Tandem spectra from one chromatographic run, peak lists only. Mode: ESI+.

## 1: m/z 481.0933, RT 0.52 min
134.032, 180; 252.040, 1000; 253.044, 152

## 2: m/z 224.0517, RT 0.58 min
79.055, 62; 93.071, 83; 97.966, 68; 119.087, 105; 124.070, 86; 129.100, 77; 153.013, 65; 162.055, 1000; 163.056, 145; 168.153, 65; 178.125, 83; 179.095, 83; 190.960, 62; 197.126, 74

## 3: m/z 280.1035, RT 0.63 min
84.046, 127; 104.054, 398; 112.992, 105; 122.064, 144; 130.039, 105; 133.032, 646; 133.089, 127; 150.058, 1000; 152.043, 114; 168.063, 511; 170.064, 105; 170.915, 144; 222.939, 114; 280.105, 175

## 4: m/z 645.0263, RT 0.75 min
296.941, 500; 311.952, 577; 340.992, 519; 412.506, 558; 462.542, 481; 469.052, 423; 475.852, 923; 498.042, 654; 587.514, 1000; 604.060, 462; 622.026, 481; 630.925, 596; 643.009, 596; 643.270, 558

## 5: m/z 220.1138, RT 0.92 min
90.052, 441; 105.046, 225; 124.073, 216; 149.013, 216; 156.965, 216; 159.003, 235; 160.095, 225; 161.097, 235; 184.106, 245; 196.932, 235; 202.104, 1000; 210.920, 353; 214.932, 274; 218.137, 245

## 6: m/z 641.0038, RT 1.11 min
123.994, 329; 309.804, 341; 388.818, 294; 440.993, 318; 487.930, 259; 493.786, 341; 509.829, 282; 567.442, 306; 596.036, 400; 601.182, 376; 601.974, 341; 602.025, 600; 623.802, 294; 641.001, 1000

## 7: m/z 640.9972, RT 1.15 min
252.921, 444; 348.926, 500; 480.952, 389; 531.200, 407; 537.927, 426; 546.485, 444; 549.913, 481; 588.786, 463; 595.160, 556; 603.029, 704; 605.107, 444; 617.957, 426; 622.762, 481; 640.997, 1000

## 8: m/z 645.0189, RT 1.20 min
101.072, 590; 209.968, 361; 309.820, 525; 390.014, 410; 430.935, 541; 434.718, 525; 458.089, 1000; 460.782, 377; 544.994, 426; 555.022, 475; 602.020, 754; 625.192, 393; 643.105, 459; 645.012, 885

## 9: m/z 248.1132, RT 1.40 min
135.029, 132; 140.998, 56; 152.054, 1000; 153.039, 73; 153.058, 274; 190.770, 101; 205.015, 59; 219.089, 50; 228.888, 78; 248.115, 204

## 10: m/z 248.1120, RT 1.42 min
79.054, 160; 124.078, 64; 135.035, 64; 152.055, 1000; 169.946, 46; 194.910, 46; 248.114, 137

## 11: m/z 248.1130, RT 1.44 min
79.033, 149; 79.054, 138; 108.058, 75; 135.029, 80; 152.055, 1000; 182.997, 61; 185.971, 66; 188.923, 88; 192.915, 102; 197.993, 52; 237.280, 108

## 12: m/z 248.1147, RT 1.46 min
79.053, 104; 135.027, 52; 136.070, 56; 152.056, 1000; 153.056, 193; 175.055, 47; 198.930, 68; 221.964, 68; 228.961, 40; 235.953, 61

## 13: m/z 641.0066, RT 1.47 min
267.943, 375; 288.930, 482; 329.949, 357; 368.428, 464; 372.785, 589; 436.036, 518; 469.769, 357; 489.933, 357; 575.913, 554; 577.942, 393; 599.970, 393; 602.040, 768; 612.183, 447; 641.005, 1000

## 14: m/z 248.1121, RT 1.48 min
79.055, 177; 98.986, 84; 110.037, 68; 124.089, 74; 135.028, 86; 152.014, 60; 152.056, 1000; 153.058, 72; 159.040, 51; 203.069, 62; 212.114, 62; 224.898, 72; 230.054, 53; 248.116, 111

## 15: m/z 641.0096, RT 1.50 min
191.958, 469; 310.008, 469; 322.859, 551; 405.407, 490; 461.795, 653; 491.952, 531; 496.292, 633; 505.746, 490; 519.044, 510; 520.996, 449; 539.995, 490; 542.904, 449; 571.150, 1000; 602.478, 755

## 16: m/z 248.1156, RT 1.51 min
79.055, 124; 97.067, 112; 135.035, 66; 150.091, 40; 152.055, 1000; 153.041, 48; 153.061, 118; 154.016, 50; 161.992, 64; 186.957, 78; 220.045, 64; 235.890, 52; 244.050, 68

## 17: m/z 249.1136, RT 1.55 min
79.054, 146; 137.081, 50; 152.055, 1000; 153.039, 41; 153.060, 72; 169.060, 50

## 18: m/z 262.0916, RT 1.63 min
86.098, 83; 132.100, 203; 135.030, 203; 152.057, 1000; 153.049, 48; 192.003, 44; 218.944, 48; 221.066, 48; 262.094, 530

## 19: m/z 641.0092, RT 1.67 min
314.956, 674; 352.396, 543; 382.228, 587; 388.201, 761; 388.268, 500; 415.434, 717; 433.243, 522; 524.397, 565; 541.206, 717; 562.017, 761; 582.011, 783; 592.377, 522; 602.014, 1000; 638.969, 652

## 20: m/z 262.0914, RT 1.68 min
132.103, 81; 135.030, 96; 152.056, 1000; 153.063, 141; 198.104, 41; 234.037, 41; 236.013, 65; 244.112, 49; 245.118, 54

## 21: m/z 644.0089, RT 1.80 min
104.998, 47; 205.043, 38; 305.998, 35; 351.956, 35; 423.798, 53; 446.982, 35; 559.120, 34; 583.778, 41; 597.601, 34; 602.023, 67; 620.013, 41; 641.000, 105; 641.501, 95; 644.008, 1000

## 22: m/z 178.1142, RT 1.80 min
114.970, 175; 119.048, 1000; 132.972, 161; 141.931, 117; 153.961, 153; 157.050, 241; 158.970, 190; 160.089, 146; 161.920, 219

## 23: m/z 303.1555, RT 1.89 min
133.014, 85; 136.935, 74; 151.067, 99; 174.077, 153; 191.102, 1000; 228.124, 60; 235.087, 112; 260.105, 88; 265.023, 58; 272.925, 77; 284.125, 82; 289.040, 96; 300.042, 52; 303.156, 789

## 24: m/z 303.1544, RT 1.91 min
105.030, 56; 150.062, 110; 177.049, 62; 185.083, 54; 191.104, 432; 192.111, 193; 194.993, 66; 211.967, 54; 232.929, 56; 257.042, 70; 260.873, 60; 268.945, 56; 274.908, 93; 303.156, 1000

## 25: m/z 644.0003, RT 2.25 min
138.054, 247; 223.110, 472; 350.954, 270; 386.968, 427; 402.173, 247; 456.560, 292; 468.889, 326; 497.098, 416; 595.066, 270; 602.143, 247; 637.972, 270; 641.013, 1000; 641.510, 337; 642.291, 303

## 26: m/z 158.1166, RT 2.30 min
76.926, 35; 97.064, 127; 100.944, 56; 106.991, 127; 112.039, 71; 125.009, 143; 128.950, 60; 130.063, 45; 144.962, 45; 158.116, 1000

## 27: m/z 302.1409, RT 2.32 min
150.066, 91; 174.076, 70; 191.103, 1000; 192.106, 105; 302.141, 153

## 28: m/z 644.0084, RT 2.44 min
188.005, 96; 221.037, 92; 222.015, 85; 308.987, 123; 357.993, 130; 484.682, 102; 505.466, 109; 510.560, 92; 544.372, 133; 567.163, 89; 602.022, 150; 617.294, 99; 640.997, 403; 644.012, 1000

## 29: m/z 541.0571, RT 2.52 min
156.011, 539; 271.031, 1000; 272.032, 168; 273.026, 92

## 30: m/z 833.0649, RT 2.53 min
293.012, 1000; 294.011, 83; 295.010, 102; 563.043, 203; 564.045, 51; 565.027, 54

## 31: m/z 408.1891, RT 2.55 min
135.960, 104; 140.068, 252; 177.017, 203; 195.968, 109; 244.954, 139; 276.107, 188; 297.065, 158; 300.955, 109; 315.021, 119; 349.149, 163; 349.181, 911; 350.234, 129; 389.334, 119; 408.192, 1000

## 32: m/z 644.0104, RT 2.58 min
135.009, 82; 230.924, 79; 268.991, 110; 310.987, 88; 476.125, 88; 492.048, 93; 557.101, 85; 602.025, 110; 603.424, 88; 611.136, 82; 622.016, 96; 641.005, 254; 641.489, 144; 644.016, 1000

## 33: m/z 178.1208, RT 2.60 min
119.048, 171; 135.119, 58; 159.003, 58; 161.097, 69; 178.122, 1000

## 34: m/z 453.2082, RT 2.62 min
117.995, 65; 124.075, 53; 155.077, 46; 194.036, 65; 279.057, 53; 300.190, 67; 341.236, 46; 352.764, 61; 372.218, 51; 415.168, 49; 451.108, 46; 451.216, 158; 451.486, 101; 453.214, 1000

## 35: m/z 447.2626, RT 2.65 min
89.060, 337; 103.040, 426; 133.083, 264; 147.066, 137; 177.113, 160; 189.074, 59; 221.142, 64; 235.120, 106; 371.237, 66; 393.207, 250; 394.208, 70; 429.230, 1000; 430.241, 334; 447.267, 80

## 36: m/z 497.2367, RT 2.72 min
135.080, 96; 202.078, 89; 214.096, 105; 221.035, 99; 261.099, 102; 268.860, 93; 293.164, 83; 294.089, 80; 306.086, 96; 454.215, 96; 466.269, 105; 495.238, 244; 495.308, 250; 497.234, 1000

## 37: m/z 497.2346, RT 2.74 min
206.922, 78; 237.049, 49; 259.240, 53; 299.132, 56; 330.094, 51; 337.189, 64; 437.213, 133; 460.948, 67; 476.113, 58; 476.968, 62; 490.215, 51; 494.085, 51; 495.248, 976; 497.236, 1000

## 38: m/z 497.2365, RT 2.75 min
437.235, 175; 495.240, 1000; 497.238, 137

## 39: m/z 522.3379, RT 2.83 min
89.060, 403; 133.085, 427; 177.111, 234; 178.116, 42; 221.136, 110; 459.281, 48; 503.307, 1000; 504.309, 201; 520.332, 845; 522.337, 64

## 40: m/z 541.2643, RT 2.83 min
187.099, 62; 201.016, 47; 364.957, 65; 410.437, 46; 433.045, 64; 461.220, 67; 470.068, 60; 477.872, 62; 480.079, 54; 481.261, 52; 482.265, 49; 539.224, 72; 539.264, 199; 541.262, 1000

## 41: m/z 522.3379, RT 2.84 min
89.060, 278; 133.086, 379; 177.111, 223; 221.134, 42; 503.306, 1000; 504.310, 282; 520.273, 44; 520.334, 816; 522.340, 66

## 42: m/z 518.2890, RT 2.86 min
87.043, 90; 89.059, 831; 103.037, 314; 131.072, 104; 133.085, 444; 147.066, 105; 177.109, 140; 191.091, 128; 263.152, 71; 265.155, 76; 371.222, 73; 503.303, 1000; 504.311, 157; 516.305, 69

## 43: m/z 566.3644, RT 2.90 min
87.042, 40; 89.059, 333; 133.085, 403; 177.112, 183; 547.331, 796; 548.332, 151; 564.359, 1000; 566.362, 89

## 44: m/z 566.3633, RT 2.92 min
89.059, 395; 133.085, 432; 177.110, 195; 547.332, 712; 548.332, 218; 564.359, 1000; 566.362, 43

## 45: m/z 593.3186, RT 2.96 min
89.060, 525; 103.040, 182; 131.070, 132; 133.085, 605; 147.066, 163; 147.099, 90; 177.110, 480; 221.136, 187; 222.142, 133; 371.240, 96; 539.268, 267; 575.296, 157; 591.357, 1000; 593.319, 284

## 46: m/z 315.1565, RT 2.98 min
89.061, 211; 139.049, 58; 163.028, 64; 188.107, 64; 196.084, 62; 207.052, 164; 233.072, 121; 251.084, 68; 271.133, 60; 293.144, 132; 296.170, 62; 297.191, 66; 303.125, 60; 315.156, 1000

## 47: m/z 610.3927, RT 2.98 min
89.059, 251; 133.086, 221; 177.112, 170; 221.138, 50; 591.360, 471; 592.358, 150; 608.386, 1000; 610.397, 62

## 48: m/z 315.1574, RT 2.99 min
117.067, 48; 136.112, 50; 144.077, 77; 166.050, 46; 166.089, 68; 188.083, 50; 207.049, 56; 225.070, 45; 227.102, 48; 232.132, 46; 246.979, 64; 271.131, 87; 307.170, 56; 315.156, 1000

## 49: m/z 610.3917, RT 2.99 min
89.059, 229; 133.085, 258; 177.112, 92; 591.356, 283; 592.359, 127; 608.387, 1000; 610.387, 62

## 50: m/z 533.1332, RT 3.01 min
206.011, 134; 225.128, 116; 254.076, 113; 340.076, 106; 383.131, 113; 402.120, 123; 406.102, 319; 416.179, 116; 419.507, 106; 435.972, 120; 444.136, 120; 449.109, 106; 487.130, 325; 533.137, 1000

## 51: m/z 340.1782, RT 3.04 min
89.061, 27; 166.085, 28; 167.946, 28; 182.092, 31; 189.122, 31; 202.948, 22; 208.063, 25; 212.065, 35; 220.124, 24; 226.073, 24; 235.933, 22; 325.701, 23; 338.164, 25; 340.178, 1000

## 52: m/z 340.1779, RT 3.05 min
84.958, 31; 89.061, 58; 151.114, 25; 195.083, 24; 196.099, 21; 221.134, 25; 223.150, 21; 285.314, 32; 288.970, 29; 316.182, 29; 321.971, 25; 336.652, 25; 337.671, 26; 340.179, 1000

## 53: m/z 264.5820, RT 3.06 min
83.029, 78; 85.039, 277; 109.043, 1000; 128.048, 169; 175.063, 97; 183.036, 89; 204.103, 91; 234.041, 136; 245.072, 133; 252.055, 169; 253.076, 277; 254.075, 97; 262.079, 224; 262.943, 86

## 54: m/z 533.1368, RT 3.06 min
109.045, 137; 131.998, 104; 132.045, 191; 172.816, 77; 203.036, 86; 317.942, 90; 362.104, 115; 403.098, 534; 406.101, 401; 407.099, 270; 449.102, 142; 469.117, 146; 487.134, 178; 533.134, 1000

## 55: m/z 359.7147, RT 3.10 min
89.061, 969; 133.082, 488; 144.078, 504; 166.068, 282; 177.112, 794; 188.104, 511; 210.114, 595; 232.163, 397; 249.110, 298; 277.092, 374; 309.195, 305; 351.197, 1000; 351.706, 290; 357.053, 366

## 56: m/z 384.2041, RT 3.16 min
89.060, 67; 133.087, 76; 144.078, 31; 154.069, 31; 166.079, 36; 188.106, 85; 241.117, 31; 254.211, 31; 258.096, 35; 264.120, 32; 351.703, 30; 373.708, 42; 382.193, 36; 384.205, 1000

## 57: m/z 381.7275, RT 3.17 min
89.059, 1000; 125.084, 233; 133.084, 613; 134.098, 352; 166.092, 358; 177.110, 341; 188.106, 699; 232.127, 324; 331.214, 295; 359.182, 347; 362.742, 222; 373.210, 608; 373.712, 528; 374.217, 278

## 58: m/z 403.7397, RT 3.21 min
89.059, 839; 133.086, 745; 144.075, 493; 166.088, 413; 174.051, 417; 177.111, 480; 188.103, 381; 193.067, 404; 210.117, 507; 221.136, 336; 254.137, 265; 381.186, 278; 384.240, 1000; 395.227, 417

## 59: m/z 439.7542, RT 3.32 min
89.059, 818; 103.037, 122; 133.084, 1000; 166.092, 467; 177.113, 313; 188.106, 490; 189.102, 202; 232.133, 444; 239.150, 117; 248.015, 122; 254.145, 202; 261.138, 148; 390.190, 134; 417.650, 125

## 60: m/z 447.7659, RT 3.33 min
89.060, 1000; 133.085, 412; 166.091, 332; 177.113, 573; 188.104, 825; 210.115, 423; 221.139, 354; 232.128, 314; 239.144, 179; 428.260, 157; 428.764, 157; 436.772, 270; 439.256, 836; 439.759, 332

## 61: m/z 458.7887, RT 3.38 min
89.060, 1000; 133.083, 606; 144.079, 270; 155.098, 168; 166.088, 219; 177.112, 848; 188.102, 156; 207.090, 473; 219.081, 114; 221.140, 203; 243.151, 267; 309.192, 175; 376.196, 124; 429.020, 114

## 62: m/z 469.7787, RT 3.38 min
89.059, 1000; 133.085, 288; 144.074, 196; 155.014, 120; 177.114, 294; 185.139, 142; 188.100, 291; 196.091, 123; 207.052, 120; 261.133, 136; 351.165, 127; 452.286, 158; 461.284, 206; 461.773, 301

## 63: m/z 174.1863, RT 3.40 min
131.999, 44; 132.966, 72; 145.055, 93; 151.938, 56; 155.983, 72; 156.175, 109; 168.020, 49; 174.183, 1000

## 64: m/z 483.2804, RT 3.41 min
87.041, 160; 89.060, 1000; 90.065, 112; 133.086, 680; 144.077, 102; 166.090, 213; 177.111, 394; 188.102, 199; 199.121, 134; 221.136, 225; 232.130, 181; 472.283, 76; 481.162, 81; 481.269, 76

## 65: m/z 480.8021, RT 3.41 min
87.042, 141; 89.060, 1000; 111.076, 134; 133.085, 902; 134.086, 129; 144.076, 258; 177.112, 464; 188.103, 151; 210.116, 352; 221.133, 349; 232.130, 323; 243.152, 144; 265.163, 136; 479.257, 459

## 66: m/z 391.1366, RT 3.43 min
239.066, 78; 253.089, 111; 256.077, 85; 271.090, 181; 281.082, 87; 282.086, 183; 283.108, 83; 285.110, 117; 313.107, 753; 314.113, 89; 349.000, 118; 355.118, 1000; 356.117, 162; 373.127, 275

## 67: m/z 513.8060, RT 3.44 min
89.058, 290; 133.084, 1000; 166.088, 751; 177.114, 594; 188.099, 332; 210.113, 461; 232.130, 392; 254.147, 323; 295.701, 203; 437.229, 207; 494.306, 217; 503.318, 447; 505.291, 489; 505.788, 502

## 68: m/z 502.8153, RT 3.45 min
89.059, 1000; 117.087, 154; 133.085, 751; 134.086, 185; 144.078, 351; 166.085, 192; 177.110, 549; 188.103, 269; 221.142, 164; 230.144, 138; 232.131, 95; 501.190, 144; 501.267, 246; 502.818, 141

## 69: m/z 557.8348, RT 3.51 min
89.061, 671; 124.075, 152; 133.085, 686; 144.080, 176; 166.091, 205; 177.109, 466; 243.153, 188; 254.141, 176; 538.837, 255; 546.852, 176; 549.321, 601; 549.835, 311; 555.359, 194; 557.832, 1000

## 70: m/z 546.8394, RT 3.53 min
86.098, 126; 89.058, 1000; 133.084, 925; 144.077, 180; 152.891, 102; 166.087, 243; 177.108, 396; 188.104, 522; 208.148, 120; 221.137, 159; 232.126, 339; 339.704, 129; 494.810, 126; 545.287, 207

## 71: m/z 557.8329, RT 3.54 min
89.060, 864; 133.085, 1000; 177.111, 299; 188.106, 259; 221.136, 525; 232.135, 176; 243.147, 210; 254.144, 161; 353.208, 154; 397.238, 167; 546.838, 216; 547.350, 185; 549.319, 534; 557.828, 540

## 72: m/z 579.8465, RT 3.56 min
89.058, 740; 133.086, 694; 188.103, 541; 232.128, 495; 237.080, 199; 265.164, 192; 490.424, 189; 516.839, 178; 568.856, 206; 569.348, 256; 571.272, 185; 571.331, 466; 571.832, 384; 579.846, 1000

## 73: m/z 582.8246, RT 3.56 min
89.061, 347; 133.084, 352; 166.090, 161; 177.113, 362; 188.104, 191; 298.167, 148; 563.270, 131; 571.332, 168; 571.845, 176; 579.318, 171; 579.849, 666; 580.347, 319; 580.847, 251; 582.820, 1000

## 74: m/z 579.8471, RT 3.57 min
89.061, 622; 133.086, 667; 166.094, 306; 177.112, 759; 193.049, 223; 254.145, 309; 276.157, 337; 568.849, 320; 569.356, 426; 571.332, 560; 571.837, 419; 577.365, 320; 577.875, 399; 579.845, 1000

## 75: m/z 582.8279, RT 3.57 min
89.057, 188; 124.080, 154; 133.082, 1000; 166.092, 162; 177.111, 359; 188.103, 244; 193.047, 154; 221.145, 175; 419.232, 171; 494.285, 175; 579.839, 406; 580.360, 179; 580.850, 175; 582.821, 427

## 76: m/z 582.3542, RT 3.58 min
87.043, 121; 89.060, 744; 124.079, 116; 131.067, 173; 133.084, 884; 146.094, 124; 155.099, 145; 177.113, 1000; 178.115, 118; 199.125, 173; 221.138, 542; 243.152, 173; 265.169, 201; 579.849, 164

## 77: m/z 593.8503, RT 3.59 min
89.059, 1000; 133.085, 731; 134.089, 141; 166.089, 149; 177.112, 601; 188.099, 259; 210.118, 206; 221.135, 146; 243.149, 212; 252.166, 290; 305.157, 112; 569.285, 99; 576.892, 99; 591.372, 230

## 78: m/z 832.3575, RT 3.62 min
124.074, 56; 180.102, 1000; 181.103, 89; 303.170, 528; 304.171, 153; 305.181, 200; 306.185, 55; 385.079, 83; 403.097, 125; 528.178, 162; 530.197, 72; 531.201, 51; 830.332, 77; 832.348, 177

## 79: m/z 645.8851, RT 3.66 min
89.058, 217; 124.079, 160; 133.085, 255; 166.090, 165; 177.113, 329; 276.147, 162; 635.402, 129; 637.370, 494; 637.865, 241; 643.069, 129; 643.411, 298; 643.904, 384; 644.014, 692; 645.886, 1000

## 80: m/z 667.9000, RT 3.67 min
89.059, 994; 124.083, 244; 133.085, 1000; 177.109, 357; 178.117, 274; 193.051, 351; 366.094, 262; 656.913, 506; 657.402, 256; 657.904, 292; 659.383, 345; 665.424, 393; 665.920, 762; 667.899, 994

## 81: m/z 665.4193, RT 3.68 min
80.055, 278; 89.060, 722; 133.085, 902; 177.117, 444; 237.076, 376; 280.162, 241; 417.036, 353; 449.010, 248; 449.051, 263; 622.022, 353; 656.905, 496; 657.417, 301; 659.378, 646; 665.428, 1000

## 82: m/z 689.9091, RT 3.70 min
87.042, 187; 89.058, 276; 133.082, 383; 166.090, 182; 188.106, 192; 263.150, 243; 622.023, 234; 659.402, 187; 681.402, 360; 681.920, 201; 682.891, 210; 687.438, 285; 687.922, 659; 689.917, 1000

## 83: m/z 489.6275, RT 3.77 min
89.059, 1000; 124.080, 196; 133.085, 494; 168.995, 104; 177.113, 310; 199.130, 164; 221.148, 199; 243.157, 131; 254.155, 134; 279.846, 116; 355.255, 110; 382.441, 107; 448.915, 104; 470.999, 116

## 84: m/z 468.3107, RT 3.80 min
110.073, 65; 123.094, 77; 146.098, 75; 156.077, 97; 161.080, 87; 162.085, 80; 226.036, 87; 343.149, 85; 346.097, 67; 383.254, 95; 388.260, 87; 422.299, 204; 445.666, 87; 468.305, 1000

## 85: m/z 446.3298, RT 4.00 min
100.070, 66; 139.115, 66; 220.027, 60; 228.199, 73; 257.062, 75; 272.213, 75; 299.118, 91; 321.207, 66; 347.210, 73; 361.130, 166; 428.170, 79; 428.315, 1000; 429.318, 174; 430.325, 219

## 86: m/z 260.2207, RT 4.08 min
88.074, 167; 102.056, 98; 109.106, 88; 117.033, 123; 147.083, 172; 189.054, 103; 202.014, 113; 214.219, 353; 258.030, 127; 260.224, 1000

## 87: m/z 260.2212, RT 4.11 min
88.074, 355; 97.098, 57; 153.955, 60; 168.982, 82; 190.964, 62; 191.946, 77; 202.090, 57; 212.967, 97; 214.212, 108; 215.219, 68; 217.159, 60; 242.205, 74; 244.052, 65; 260.224, 1000

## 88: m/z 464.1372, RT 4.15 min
109.045, 323; 190.056, 94; 230.051, 183; 258.048, 1000; 273.057, 234; 284.055, 149; 301.054, 257; 342.082, 384; 383.112, 564; 392.094, 97; 410.103, 243; 422.120, 304; 445.164, 134; 464.138, 762

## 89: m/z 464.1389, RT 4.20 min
109.044, 172; 190.057, 126; 230.059, 80; 258.047, 1000; 259.048, 67; 273.059, 252; 301.054, 108; 302.063, 99; 342.079, 231; 383.112, 568; 410.103, 221; 422.120, 161; 445.161, 96; 464.138, 514

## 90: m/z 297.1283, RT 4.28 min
131.090, 76; 214.995, 82; 215.128, 79; 218.201, 119; 235.127, 73; 236.132, 112; 237.112, 91; 252.074, 73; 257.243, 125; 265.187, 79; 275.046, 79; 292.910, 103; 295.285, 73; 297.130, 1000

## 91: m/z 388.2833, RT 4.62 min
157.084, 157; 159.082, 146; 181.158, 191; 193.122, 185; 206.930, 191; 263.190, 169; 325.245, 163; 341.188, 320; 343.190, 163; 347.110, 185; 355.268, 185; 371.248, 438; 372.252, 444; 388.280, 1000

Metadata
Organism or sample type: Homo sapiens
Instrument: maXis
Study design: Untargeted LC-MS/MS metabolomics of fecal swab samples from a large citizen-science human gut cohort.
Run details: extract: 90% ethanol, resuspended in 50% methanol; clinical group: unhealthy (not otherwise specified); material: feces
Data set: AmericanGut3K dataset
